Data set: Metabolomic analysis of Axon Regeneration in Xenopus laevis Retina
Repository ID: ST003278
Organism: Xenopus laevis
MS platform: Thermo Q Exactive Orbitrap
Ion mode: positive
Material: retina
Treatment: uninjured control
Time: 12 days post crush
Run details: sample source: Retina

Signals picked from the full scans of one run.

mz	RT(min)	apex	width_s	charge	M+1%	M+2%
390.240	2.00	5.6e5	4	-	-	-
121.016	2.00	5.6e5	9	-	-	-
283.175	2.00	5.5e5	6	-	-	-
436.263	2.00	5.5e5	6	-	-	-
202.180	2.00	5.5e5	6	-	-	-
830.501	2.00	5.5e5	6	-	-	-
144.138	2.00	5.5e5	6	-	-	-
574.910	2.00	5.4e5	5	-	-	-
214.216	2.00	5.4e5	8	-	-	-
174.185	2.00	5.2e5	13	-	-	-
400.253	2.00	5.2e5	6	-	-	-
220.118	2.00	5.1e5	5	-	-	-
629.313	2.00	5.1e5	13	-	-	-
546.399	2.00	5.1e5	5	-	-	-
560.326	2.00	5.1e5	5	-	-	-
355.124	2.00	5.0e5	6	-	-	-
602.236	2.00	4.9e5	6	-	-	-
210.133	2.00	4.8e5	8	-	-	-
378.197	2.00	4.7e5	9	-	-	-
327.133	2.00	4.6e5	6	-	-	-
403.193	2.00	4.6e5	7	-	-	-
176.091	2.00	4.5e5	4	-	-	-
364.341	2.00	4.4e5	6	-	-	-
416.284	2.00	4.4e5	9	-	-	-
468.440	2.00	4.1e5	6	-	-	-
87.698	2.00	3.9e5	4	-	-	-
608.384	2.02	2.5e6	5	1	27	-
82.053	2.02	2.2e6	6	-	-	-
296.243	2.02	1.1e6	7	-	-	-
472.362	2.02	5.8e5	7	-	-	-
280.190	2.02	5.4e5	4	-	-	-
569.313	2.02	5.1e5	6	-	-	-
428.336	2.02	4.5e5	8	-	-	-
224.185	2.02	4.5e5	8	-	-	-
516.388	2.02	4.1e5	7	-	-	-
97.040	2.04	2.1e6	6	-	-	-
102.055	2.04	1.8e6	5	-	-	-
222.170	2.04	1.5e6	5	-	-	-
102.128	2.04	1.2e6	6	-	-	-
138.066	2.04	1.1e6	5	-	-	-
284.339	2.04	1.1e6	4	-	-	-
90.092	2.04	9.9e5	6	-	-	-
180.088	2.04	5.8e5	4	-	-	-
334.158	2.04	4.6e5	6	-	-	-
136.050	2.04	4.6e5	9	-	-	-
604.353	2.04	4.2e5	4	-	-	-
106.086	2.04	3.8e5	12	-	-	-
136.062	2.04	3.1e5	6	-	-	-
411.161	2.04	2.7e5	6	-	-	-
168.123	2.04	2.2e5	12	-	-	-
113.071	2.04	1.8e5	5	-	-	-
993.174	2.04	1.7e5	6	-	-	-
294.227	2.04	1.7e5	8	-	-	-
550.350	2.04	1.6e5	4	-	-	-
91.863	2.04	1.5e5	13	-	-	-
87.701	2.14	1.9e5	6	-	-	-
789.335	2.14	1.6e5	13	-	-	-
180.059	2.21	1.2e6	4	-	-	-
566.344	2.21	6.1e5	4	-	-	-
522.318	2.21	5.3e5	4	-	-	-
305.156	2.21	5.2e5	4	-	-	-
141.138	2.21	4.9e5	4	-	-	-
331.208	2.21	2.8e5	10	-	-	-
106.086	2.21	2.3e5	30	-	-	-
365.156	2.21	1.9e5	10	-	-	-
285.327	2.21	1.7e5	7	-	-	-
536.611	2.21	1.7e5	18	-	-	-
597.338	2.21	1.6e5	14	-	-	-
82.053	2.23	2.4e6	6	-	-	-
105.043	2.28	2.2e6	6	-	-	-
146.117	2.28	1.6e6	4	-	-	-
180.059	2.28	1.5e6	17	-	-	-
256.175	2.28	1.5e6	17	-	-	-
133.076	2.28	1.3e6	7	-	-	-
198.097	2.28	1.1e6	17	-	-	-
263.088	2.28	9.4e5	4	-	-	-
460.268	2.28	9.0e5	17	-	-	-
69.045	2.28	8.7e5	7	-	-	-
88.112	2.28	7.6e5	4	-	-	-
261.130	2.28	7.1e5	5	-	-	-
488.357	2.28	7.1e5	20	-	-	-
305.156	2.28	6.3e5	4	-	-	-
217.104	2.28	6.3e5	7	-	-	-
337.145	2.28	5.0e5	7	-	-	-
273.166	2.28	4.9e5	12	-	-	-
520.331	2.28	4.9e5	8	-	-	-
393.285	2.28	3.2e5	12	-	-	-
190.086	2.28	3.1e5	8	-	-	-
434.266	2.28	3.1e5	8	-	-	-
173.107	2.28	2.7e5	34	-	-	-
358.258	2.28	2.0e5	6	-	-	-
480.289	2.28	1.8e5	10	-	-	-
277.104	2.28	1.6e5	7	-	-	-
299.120	2.28	1.5e5	21	-	-	-
422.319	2.28	1.3e5	7	-	-	-
87.703	2.30	1.7e5	8	-	-	-
143.081	2.30	1.6e5	37	-	-	-
789.348	2.31	1.4e5	9	-	-	-
84.058	2.33	5.7e5	12	-	-	-
429.372	2.33	3.7e5	10	-	-	-
296.294	2.33	2.3e5	10	-	-	-
136.062	2.33	1.9e5	49	-	-	-
696.435	2.33	1.9e5	16	-	-	-
282.315	2.35	7.0e5	4	1	30	-
444.331	2.35	4.1e5	20	-	-	-
483.164	2.35	4.0e5	20	-	-	-
478.292	2.35	3.7e5	18	-	-	-
119.085	2.35	1.6e5	9	-	-	-
284.206	2.40	5.9e5	17	-	-	-
120.056	2.40	3.4e5	154	-	-	-
84.058	2.42	7.3e5	5	-	-	-
389.396	2.42	1.9e5	19	-	-	-
233.174	2.45	2.0e5	63	-	-	-
212.149	2.47	1.1e6	36	-	-	-
133.076	2.47	1.1e6	8	-	-	-
268.211	2.47	6.9e5	35	-	-	-
222.169	2.47	5.3e5	168	-	-	-
208.117	2.47	4.4e5	25	-	-	-
196.206	2.47	3.1e5	16	-	-	-
328.232	2.47	3.0e5	32	-	-	-
322.294	2.47	2.9e5	16	-	-	-
119.085	2.47	2.8e5	8	-	-	-
206.102	2.47	2.2e5	39	-	-	-
179.063	2.47	1.9e5	18	-	-	-
336.273	2.47	1.5e5	13	-	-	-
210.133	2.47	1.4e5	29	-	-	-
460.253	2.47	1.4e5	10	-	-	-
378.197	2.47	1.4e5	20	-	-	-
352.181	2.49	2.2e6	17	1	26	-
75.100	2.49	1.0e6	45	-	-	-
240.180	2.49	8.7e5	17	-	-	-
100.087	2.49	8.7e5	40	-	-	-
251.185	2.49	7.0e5	35	-	-	-
308.242	2.49	5.6e5	13	-	-	-
250.201	2.49	5.5e5	66	-	-	-
388.393	2.49	5.4e5	13	-	-	-
296.242	2.49	5.0e5	9	-	-	-
115.123	2.49	4.5e5	19	-	-	-
421.316	2.49	3.2e5	21	-	-	-
244.190	2.49	2.5e5	16	-	-	-
149.082	2.49	2.0e5	52	-	-	-
336.242	2.49	2.0e5	5	-	-	-
295.087	2.49	1.9e5	16	-	-	-
224.185	2.49	1.9e5	32	-	-	-
342.263	2.49	1.8e5	5	-	-	-
740.461	2.49	1.3e5	12	-	-	-
228.232	2.49	1.3e5	6	-	-	-
136.050	2.51	4.1e5	149	-	-	-
91.114	2.52	3.8e5	26	-	-	-
100.040	2.56	2.7e5	154	-	-	-
337.245	2.61	8.9e5	7	-	-	-
217.077	2.61	3.1e5	16	-	-	-
312.216	2.61	2.1e5	13	-	-	-
364.341	2.61	1.4e5	9	-	-	-
350.325	2.63	2.4e5	16	-	-	-
300.201	2.66	1.6e6	14	-	-	-
368.424	2.66	1.6e6	7	1	24	-
599.389	2.66	1.0e6	13	1	28	-
298.346	2.66	1.0e6	15	-	-	-
336.236	2.66	8.7e5	10	-	-	-
300.289	2.66	6.4e5	14	1	23	-
71.025	2.66	5.3e5	147	-	-	-
354.408	2.66	3.9e5	7	-	-	-
277.077	2.66	3.8e5	18	-	-	-
376.356	2.66	3.7e5	6	-	-	-
594.296	2.66	3.6e5	8	1	34	-
557.178	2.66	3.4e5	13	-	-	-
285.327	2.66	3.1e5	9	1	22	-
167.092	2.66	2.8e5	13	-	-	-
148.096	2.66	2.7e5	39	-	-	-
306.306	2.66	2.6e5	6	-	-	-
326.253	2.66	2.5e5	10	-	-	-
111.055	2.66	2.5e5	15	-	-	-
315.308	2.66	2.4e5	6	-	-	-
387.086	2.66	2.3e5	6	-	-	-
295.087	2.66	2.1e5	15	-	-	-
511.084	2.66	2.1e5	6	-	-	-
336.273	2.66	2.0e5	6	-	-	-
332.322	2.66	1.8e5	15	-	-	-
752.513	2.66	1.8e5	14	-	-	-
101.108	2.66	1.7e5	16	-	-	-
576.431	2.66	1.6e5	5	-	-	-
521.335	2.66	1.6e5	6	-	-	-
477.309	2.66	1.5e5	14	-	-	-
536.364	2.66	1.5e5	16	-	-	-
254.159	2.66	1.4e5	14	-	-	-
742.448	2.66	1.4e5	14	-	-	-
380.336	2.66	1.3e5	8	-	-	-
635.365	2.68	1.6e5	26	-	-	-
792.552	2.70	8.0e5	4	-	-	-
83.056	2.70	2.7e5	18	-	-	-
764.520	2.72	7.7e5	5	-	-	-
282.315	2.73	1.8e6	5	1	19	11
88.112	2.73	1.4e6	5	-	-	-
263.088	2.73	1.3e6	5	1	15	-
79.990	2.73	8.8e5	6	-	-	-
353.144	2.73	8.3e5	6	1	27	-
132.102	2.73	8.0e5	6	-	-	-
118.086	2.73	6.6e5	6	-	-	-
273.261	2.73	6.1e5	14	-	-	-
337.145	2.73	5.9e5	5	1	16	-
296.294	2.73	5.7e5	5	-	-	-
330.314	2.73	5.6e5	5	-	-	-
270.278	2.73	5.4e5	6	-	-	-
305.156	2.73	5.3e5	5	-	-	-
277.113	2.73	5.2e5	5	-	-	-
284.339	2.73	4.9e5	10	-	-	-
261.130	2.73	4.6e5	5	-	-	-
167.154	2.73	3.9e5	5	-	-	-
349.182	2.73	3.6e5	8	-	-	-
654.396	2.73	3.6e5	13	-	-	-
279.083	2.73	3.5e5	8	-	-	-
393.208	2.73	3.3e5	8	-	-	-
698.422	2.73	3.0e5	12	-	-	-
200.200	2.73	3.0e5	7	-	-	-
299.349	2.73	2.8e5	15	-	-	-
371.091	2.73	2.6e5	14	-	-	-
119.118	2.73	2.4e5	6	-	-	-
365.156	2.73	2.3e5	10	-	-	-
302.283	2.73	2.2e5	8	-	-	-
186.185	2.73	2.2e5	9	-	-	-
284.342	2.73	2.1e5	10	-	-	-
409.182	2.73	2.1e5	12	-	-	-
130.122	2.73	2.1e5	8	-	-	-
437.235	2.73	2.0e5	9	-	-	-
342.101	2.73	2.0e5	6	-	-	-
360.288	2.73	1.9e5	12	-	-	-
153.138	2.73	1.9e5	12	-	-	-
359.221	2.73	1.8e5	12	-	-	-
83.053	2.73	1.6e5	15	-	-	-
321.130	2.73	1.5e5	9	-	-	-
482.404	2.73	1.4e5	21	-	-	-
160.133	2.73	1.4e5	13	-	-	-
368.351	2.73	1.3e5	6	-	-	-
453.208	2.73	1.3e5	6	-	-	-
331.208	2.73	1.3e5	9	-	-	-
318.291	2.75	2.5e6	14	1	25	38
346.309	2.75	2.3e6	6	1	20	-
348.325	2.75	1.6e6	6	1	24	-
113.107	2.75	1.4e6	6	-	-	-
344.227	2.75	1.4e6	14	1	17	-
388.253	2.75	1.2e6	14	1	19	-
228.268	2.75	1.1e6	15	1	17	-
314.304	2.75	9.9e5	7	-	-	-
313.320	2.75	9.1e5	14	1	25	-
432.279	2.75	8.8e5	7	1	19	-
312.361	2.75	8.3e5	13	1	21	-
340.393	2.75	7.9e5	6	1	30	-
326.377	2.75	7.9e5	6	1	19	-
233.201	2.75	7.8e5	6	1	23	-
532.383	2.75	7.7e5	6	1	30	-
318.278	2.75	7.7e5	6	1	26	-
195.122	2.75	7.4e5	36	-	-	-
270.315	2.75	7.1e5	6	1	19	-
285.289	2.75	6.9e5	14	1	18	-
576.409	2.75	6.9e5	14	1	40	-
620.435	2.75	6.6e5	13	-	-	-
312.289	2.75	6.3e5	6	1	17	-
476.305	2.75	5.9e5	7	-	-	-
374.341	2.75	5.9e5	14	1	29	-
316.320	2.75	5.7e5	13	-	-	-
139.123	2.75	5.1e5	18	-	-	-
366.291	2.75	5.1e5	13	1	27	39
664.461	2.75	4.9e5	14	1	30	-
217.104	2.75	4.5e5	5	-	-	-
360.237	2.75	4.4e5	6	-	-	-
374.261	2.75	4.3e5	6	1	23	-
273.166	2.75	4.1e5	5	-	-	-
242.283	2.75	4.0e5	6	-	-	-
338.260	2.75	4.0e5	6	1	22	26
522.318	2.75	4.0e5	14	-	-	-
330.199	2.75	3.9e5	6	-	-	-
91.054	2.75	3.8e5	6	-	-	-
114.128	2.75	3.8e5	50	-	-	-
127.123	2.75	3.7e5	7	-	-	-
239.148	2.75	3.5e5	17	-	-	-
564.357	2.75	3.2e5	6	-	-	-
158.154	2.75	3.1e5	13	-	-	-
495.089	2.75	3.1e5	5	1	34	-
334.286	2.75	3.0e5	13	1	25	-
432.237	2.75	3.0e5	14	1	36	-
708.487	2.75	2.8e5	14	-	-	-
155.154	2.75	2.8e5	4	-	-	-
272.294	2.75	2.7e5	7	-	-	-
144.138	2.75	2.6e5	6	-	-	-
175.001	2.75	2.5e5	6	-	-	-
252.143	2.75	2.4e5	15	-	-	-
172.169	2.75	2.4e5	5	-	-	-
242.247	2.75	2.4e5	4	-	-	-
71.082	2.75	2.3e5	6	-	-	-
332.270	2.75	2.0e5	10	-	-	-
414.335	2.75	2.0e5	6	-	-	-
214.216	2.75	1.9e5	8	-	-	-
367.283	2.75	1.4e5	10	-	-	-
562.416	2.75	1.4e5	6	-	-	-
91.054	2.75	1.4e5	15	-	-	-
125.107	2.77	1.6e6	57	-	-	-
299.305	2.77	9.8e5	48	-	-	-
288.289	2.77	9.3e5	20	1	19	-
864.551	2.77	9.3e5	14	1	52	-
866.568	2.77	5.5e5	7	1	66	-
138.043	2.77	4.1e5	17	-	-	-
748.525	2.77	3.6e5	8	1	40	-
159.027	2.77	3.5e5	19	-	-	-
278.066	2.77	3.4e5	5	-	-	-
388.241	2.77	3.3e5	6	-	-	-
774.541	2.77	3.2e5	9	1	50	-
810.504	2.77	3.2e5	7	1	48	-
193.133	2.77	2.8e5	34	-	-	-
812.521	2.77	2.7e5	17	1	54	-
92.946	2.77	2.7e5	12	-	-	-
362.304	2.77	2.0e5	7	-	-	-
200.237	2.77	1.9e5	15	-	-	-
83.068	2.77	1.9e5	5	-	-	-
159.112	2.77	1.8e5	17	-	-	-
200.054	2.77	1.7e5	7	-	-	-
784.488	2.77	1.7e5	8	-	-	-
93.170	2.77	1.5e5	7	-	-	-
93.057	2.77	1.5e5	6	-	-	-
272.185	2.77	1.4e5	14	-	-	-
214.252	2.79	1.5e5	7	-	-	-
67.030	2.80	1.3e5	124	-	-	-
97.040	2.82	2.5e6	40	-	-	-
138.066	2.82	1.4e6	85	-	-	-
95.024	2.82	5.6e5	153	-	-	-
72.081	2.82	4.9e5	142	-	-	-
94.065	2.84	2.5e5	54	-	-	-
82.042	2.86	1.4e5	137	-	-	-
124.082	2.87	4.2e5	156	-	-	-
790.536	2.89	7.8e5	17	1	48	-
183.107	2.89	5.2e5	21	-	-	-
762.505	2.89	1.8e5	12	1	38	-
788.520	2.89	1.7e5	19	-	-	-
764.520	2.91	6.6e5	12	1	48	-
273.083	2.91	3.3e5	17	-	-	-
69.045	2.93	6.8e5	21	-	-	-
792.552	2.93	6.8e5	20	-	-	-
344.242	2.93	6.1e5	12	1	22	-
263.088	2.93	4.3e5	9	-	-	-
278.066	2.93	4.2e5	4	2	26	-
156.138	2.93	2.2e5	34	-	-	-
137.048	2.93	1.9e5	10	-	-	-
137.043	2.93	1.7e5	16	-	-	-
83.056	2.94	2.8e5	9	-	-	-
389.300	2.96	5.1e5	16	1	25	-
766.538	2.96	1.8e5	10	1	68	-
286.310	2.98	8.5e5	9	1	21	-
84.081	2.98	2.0e5	143	-	-	-
361.268	2.98	1.7e5	20	-	-	-
564.395	2.98	1.5e5	8	-	-	-
146.117	3.00	1.1e6	10	1	8	-
282.315	3.00	6.0e5	10	-	-	-
285.327	3.00	3.1e5	4	1	19	-
314.341	3.00	1.6e5	10	-	-	-
852.551	3.03	1.8e6	4	1	58	-
854.568	3.03	1.4e6	5	1	59	26
906.598	3.03	1.3e6	5	1	62	-
908.614	3.03	7.7e5	4	1	54	-
97.617	3.03	6.0e5	4	-	-	-
97.729	3.03	3.2e5	5	-	-	-
97.617	3.03	2.0e5	4	-	-	-
428.372	3.07	1.4e5	15	-	-	-
832.583	3.08	2.6e6	4	1	49	-
836.605	3.08	6.0e5	4	-	-	-
830.568	3.08	5.5e5	4	-	-	-
818.604	3.08	3.2e5	6	-	-	-
826.536	3.08	1.8e5	3	-	-	-
790.572	3.08	1.5e5	6	-	-	-
104.107	3.12	2.1e6	4	-	-	-
146.117	3.12	7.9e5	6	-	-	-
258.278	3.12	7.3e5	29	-	-	-
284.324	3.12	5.4e5	6	-	-	-
182.190	3.12	4.9e5	31	1	16	-
282.315	3.12	4.6e5	6	-	-	-
88.112	3.12	4.0e5	6	-	-	-
284.340	3.12	2.4e5	19	-	-	-
402.357	3.12	2.4e5	9	-	-	-
337.145	3.12	1.4e5	7	-	-	-
244.263	3.12	1.4e5	19	-	-	-
130.159	3.14	2.1e6	9	1	8	-
348.209	3.14	1.9e6	16	1	21	4
228.232	3.14	1.0e6	6	1	15	-
271.274	3.14	1.0e6	61	1	17	-
124.087	3.14	9.3e5	9	1	7	-
166.072	3.14	7.5e5	8	-	-	-
230.247	3.14	4.3e5	9	1	15	-
236.150	3.14	3.0e5	27	-	-	-
250.104	3.14	2.4e5	6	-	-	-
600.392	3.14	2.0e5	7	-	-	-
300.308	3.14	2.0e5	44	-	-	-
168.123	3.14	1.9e5	89	-	-	-
369.383	3.14	1.6e5	7	-	-	-
114.066	3.15	2.3e6	17	-	-	-
96.056	3.15	3.1e5	154	-	-	-
244.226	3.17	1.6e5	17	-	-	-
758.568	3.19	2.6e6	5	1	47	-
730.536	3.19	1.6e6	5	1	49	-
786.599	3.19	6.2e5	6	1	48	-
746.568	3.19	2.5e5	5	-	-	-
716.557	3.19	1.9e5	4	-	-	-
